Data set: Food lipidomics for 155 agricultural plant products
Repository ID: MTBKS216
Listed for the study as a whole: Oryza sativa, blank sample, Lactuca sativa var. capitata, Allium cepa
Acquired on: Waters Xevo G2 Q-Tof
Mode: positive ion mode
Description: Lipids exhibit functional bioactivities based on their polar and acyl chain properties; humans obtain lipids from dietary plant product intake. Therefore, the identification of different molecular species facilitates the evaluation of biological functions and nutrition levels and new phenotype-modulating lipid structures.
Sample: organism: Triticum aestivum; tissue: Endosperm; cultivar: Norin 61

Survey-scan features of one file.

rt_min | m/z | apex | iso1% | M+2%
3.33 | 153.0924 | 7.2e2 | - | -
3.33 | 525.3865 | 6.5e2 | - | -
3.34 | 617.4508 | 1.1e3 | - | -
3.34 | 205.0864 | 8.8e2 | - | -
3.34 | 420.3143 | 8.2e2 | - | -
3.34 | 144.9812 | 7.9e2 | - | -
3.34 | 267.1601 | 7.0e2 | - | -
3.34 | 828.5100 | 6.9e2 | - | -
3.34 | 274.1670 | 6.9e2 | - | -
3.34 | 504.4670 | 1.6e3 | - | -
3.34 | 171.1014 | 9.0e2 | - | -
3.34 | 244.1577 | 8.4e2 | - | -
3.34 | 151.1021 | 6.4e2 | - | -
3.35 | 267.1486 | 1.1e3 | - | -
3.35 | 201.1108 | 9.0e2 | - | -
3.35 | 269.1712 | 8.3e2 | - | -
3.35 | 195.1373 | 8.0e2 | - | -
3.35 | 185.1150 | 7.7e2 | - | -
3.35 | 262.1663 | 7.7e2 | - | -
3.35 | 271.1900 | 7.3e2 | - | -
3.37 | 601.3849 | 1.2e3 | - | -
3.37 | 772.5492 | 6.8e2 | - | -
3.37 | 422.3191 | 6.8e2 | - | -
3.37 | 414.2665 | 5.8e2 | - | -
3.38 | 251.1809 | 1.8e3 | - | -
3.38 | 592.4673 | 1.4e3 | - | -
3.38 | 799.5702 | 1.1e3 | - | -
3.38 | 800.5731 | 1.0e3 | - | -
3.38 | 975.6660 | 8.5e2 | - | -
3.38 | 280.1656 | 7.2e2 | - | -
3.38 | 226.1844 | 6.7e2 | - | -
3.38 | 195.1222 | 6.4e2 | - | -
3.40 | 229.1423 | 1.3e3 | - | -
3.40 | 260.1500 | 1.3e3 | - | -
3.40 | 671.4844 | 1.2e3 | - | -
3.40 | 243.1241 | 1.1e3 | - | -
3.40 | 213.1135 | 8.7e2 | - | -
3.41 | 667.5236 | 9.1e2 | - | -
3.41 | 225.1132 | 9.0e2 | - | -
3.41 | 449.3317 | 8.4e2 | - | -
3.41 | 197.1169 | 8.0e2 | - | -
3.41 | 239.1281 | 7.4e2 | - | -
3.43 | 267.1561 | 6.9e2 | - | -
3.45 | 449.3371 | 8.1e2 | - | -
3.45 | 139.0782 | 7.9e2 | - | -
3.47 | 261.1510 | 6.3e2 | - | -
3.51 | 673.5081 | 1.7e3 | - | -
3.51 | 141.0929 | 7.5e2 | - | -
3.51 | 393.2798 | 7.5e2 | - | -
3.54 | 441.2965 | 1.8e3 | - | -
3.54 | 201.1151 | 9.4e2 | - | -
3.54 | 153.0954 | 8.2e2 | - | -
3.54 | 633.5119 | 8.2e2 | - | -
3.54 | 436.3376 | 8.2e2 | - | -
3.57 | 450.3564 | 1.0e3 | - | -
3.57 | 103.1141 | 8.7e2 | - | -
3.57 | 311.2934 | 6.2e2 | - | -
3.59 | 830.5455 | 1.0e3 | - | -
3.61 | 779.4840 | 1.2e3 | - | -
3.64 | 798.5714 | 1.5e3 | - | -
3.64 | 831.5613 | 8.7e2 | - | -
3.64 | 115.0778 | 7.0e2 | - | -
3.67 | 445.3698 | 1.4e3 | - | -
3.67 | 183.1040 | 1.4e3 | - | -
3.67 | 171.1046 | 1.3e3 | - | -
3.67 | 213.1522 | 1.1e3 | - | -
3.67 | 269.2521 | 7.1e2 | - | -
3.67 | 243.1257 | 6.4e2 | - | -
3.67 | 434.3361 | 6.1e2 | - | -
3.69 | 649.5082 | 1.4e3 | - | -
3.69 | 171.1332 | 8.1e2 | - | -
3.69 | 255.1985 | 6.3e2 | - | -
3.69 | 311.2982 | 6.1e2 | - | -
3.71 | 170.1286 | 1.6e3 | - | -
3.71 | 609.4970 | 8.2e2 | - | -
3.72 | 209.1219 | 8.3e2 | - | -
3.72 | 139.0488 | 8.1e2 | - | -
3.72 | 119.0920 | 7.7e2 | - | -
3.72 | 722.5435 | 7.4e2 | - | -
3.72 | 393.2868 | 6.8e2 | - | -
3.72 | 165.0929 | 6.3e2 | - | -
3.72 | 185.0840 | 5.9e2 | - | -
3.74 | 190.9585 | 1.2e3 | - | -
3.74 | 137.0983 | 8.9e2 | - | -
3.74 | 245.1413 | 7.6e2 | - | -
3.75 | 747.5590 | 1.6e3 | - | -
3.75 | 670.5716 | 1.6e3 | 48 | -
3.75 | 123.0810 | 8.7e2 | - | -
3.75 | 748.5762 | 6.7e2 | - | -
3.75 | 187.0994 | 6.3e2 | - | -
3.75 | 211.0994 | 5.9e2 | - | -
3.77 | 824.4100 | 1.3e3 | - | -
3.77 | 774.5697 | 1.2e3 | - | -
3.77 | 101.0620 | 8.0e2 | - | -
3.77 | 267.1621 | 7.2e2 | - | -
3.80 | 808.5563 | 1.4e3 | - | -
3.80 | 251.1853 | 9.7e2 | - | -
3.80 | 151.0987 | 8.3e2 | - | -
3.80 | 197.1568 | 6.5e2 | - | -
3.83 | 255.1626 | 1.1e3 | - | -
3.86 | 251.1894 | 1.2e3 | - | -
3.86 | 244.1555 | 9.6e2 | - | -
3.86 | 288.1788 | 6.6e2 | - | -
3.89 | 237.1773 | 8.1e2 | - | -
3.89 | 213.1508 | 8.0e2 | - | -
3.89 | 185.1171 | 7.2e2 | - | -
3.89 | 193.1473 | 7.1e2 | - | -
3.89 | 269.1385 | 6.1e2 | - | -
3.93 | 650.5243 | 1.4e3 | - | -
3.93 | 205.0903 | 8.5e2 | - | -
3.93 | 449.3450 | 8.3e2 | - | -
3.93 | 255.1189 | 7.2e2 | - | -
3.93 | 260.1531 | 7.0e2 | - | -
3.97 | 171.0978 | 7.8e2 | - | -
4.00 | 188.9590 | 1.7e3 | - | -
4.00 | 790.5571 | 1.5e3 | 34 | -
4.07 | 946.6379 | 1.2e3 | - | -
4.07 | 948.6359 | 1.0e3 | - | -
4.07 | 768.5920 | 9.2e2 | - | -
4.13 | 185.0801 | 7.7e2 | - | -
4.13 | 239.1299 | 7.4e2 | - | -
4.17 | 428.3777 | 7.9e2 | - | -
4.17 | 227.1365 | 7.1e2 | - | -
4.27 | 157.0917 | 1.2e3 | - | -
4.30 | 626.5264 | 1.7e3 | - | -
4.41 | 267.1538 | 7.1e2 | - | -
4.44 | 631.5117 | 1.7e3 | - | -
4.44 | 652.5516 | 7.5e2 | - | -
4.48 | 201.1102 | 1.0e3 | - | -
4.50 | 371.3191 | 8.9e2 | - | -
4.53 | 188.9601 | 1.4e3 | - | -
4.53 | 815.6150 | 1.1e3 | - | -
4.53 | 119.0909 | 8.1e2 | - | -
4.59 | 255.1576 | 1.4e3 | - | -
4.59 | 262.1670 | 6.1e2 | - | -
4.63 | 197.1174 | 7.1e2 | - | -
4.63 | 393.2919 | 6.5e2 | - | -
4.66 | 748.5840 | 1.8e3 | - | -
4.66 | 274.1687 | 7.9e2 | - | -
4.66 | 245.1386 | 6.9e2 | - | -
4.66 | 225.1130 | 6.6e2 | - | -
4.69 | 123.0818 | 9.2e2 | - | -
4.69 | 399.3441 | 8.3e2 | - | -
4.69 | 151.1008 | 7.4e2 | - | -
4.69 | 269.2496 | 7.2e2 | - | -
4.69 | 157.0869 | 7.2e2 | - | -
4.69 | 139.0759 | 7.2e2 | - | -
4.72 | 251.1850 | 1.8e3 | - | -
4.72 | 444.4022 | 8.9e2 | - | -
4.75 | 169.1259 | 8.2e2 | - | -
4.75 | 201.1125 | 7.7e2 | - | -
4.75 | 101.0609 | 6.4e2 | - | -
4.76 | 660.5528 | 1.4e3 | - | -
4.76 | 239.1287 | 8.9e2 | - | -
4.76 | 420.3316 | 6.0e2 | - | -
4.78 | 185.1173 | 1.3e3 | - | -
4.78 | 211.1337 | 1.2e3 | - | -
4.78 | 583.5241 | 1.1e3 | - | -
4.78 | 399.3485 | 9.9e2 | - | -
4.78 | 647.5520 | 9.6e2 | - | -
4.78 | 703.5739 | 9.5e2 | - | -
4.78 | 260.1491 | 7.6e2 | - | -
4.78 | 129.1077 | 7.2e2 | - | -
4.80 | 190.9554 | 1.3e3 | - | -
4.80 | 778.6372 | 1.2e3 | - | -
4.80 | 255.1206 | 8.8e2 | - | -
4.80 | 151.0976 | 6.8e2 | - | -
4.80 | 144.9830 | 6.5e2 | - | -
4.82 | 796.6196 | 1.3e3 | 39 | -
4.82 | 785.5814 | 1.2e3 | - | -
4.82 | 167.1075 | 1.1e3 | - | -
4.82 | 260.1544 | 7.1e2 | - | -
4.82 | 611.5785 | 7.1e2 | - | -
4.85 | 165.0934 | 1.6e3 | - | -
4.85 | 171.1493 | 1.3e3 | - | -
4.85 | 620.5277 | 1.1e3 | - | -
4.85 | 209.1163 | 6.4e2 | - | -
4.86 | 229.1440 | 9.8e2 | - | -
4.86 | 171.0997 | 8.1e2 | - | -
4.87 | 429.3675 | 9.0e2 | - | -
4.87 | 165.0899 | 8.5e2 | - | -
4.89 | 783.5834 | 1.0e3 | - | -
4.89 | 970.6445 | 9.2e2 | - | -
4.89 | 371.3211 | 6.7e2 | - | -
4.89 | 209.1191 | 9.0e2 | - | -
4.89 | 413.2627 | 5.8e2 | - | -
4.90 | 269.2458 | 7.5e2 | - | -
4.90 | 785.5934 | 6.9e2 | - | -
4.90 | 213.1492 | 6.5e2 | - | -
4.91 | 821.5526 | 1.3e3 | - | -
4.92 | 139.0496 | 6.0e2 | - | -
4.94 | 760.5815 | 1.6e3 | - | -
4.94 | 420.3168 | 1.3e3 | - | -
4.94 | 622.5411 | 1.1e3 | - | -
4.94 | 630.4630 | 8.7e2 | - | -
4.94 | 622.5625 | 7.7e2 | - | -
4.96 | 241.1428 | 9.0e2 | - | -
4.99 | 783.5639 | 8.9e2 | - | -
4.99 | 716.5340 | 8.8e2 | - | -
4.99 | 267.1458 | 6.9e2 | - | -
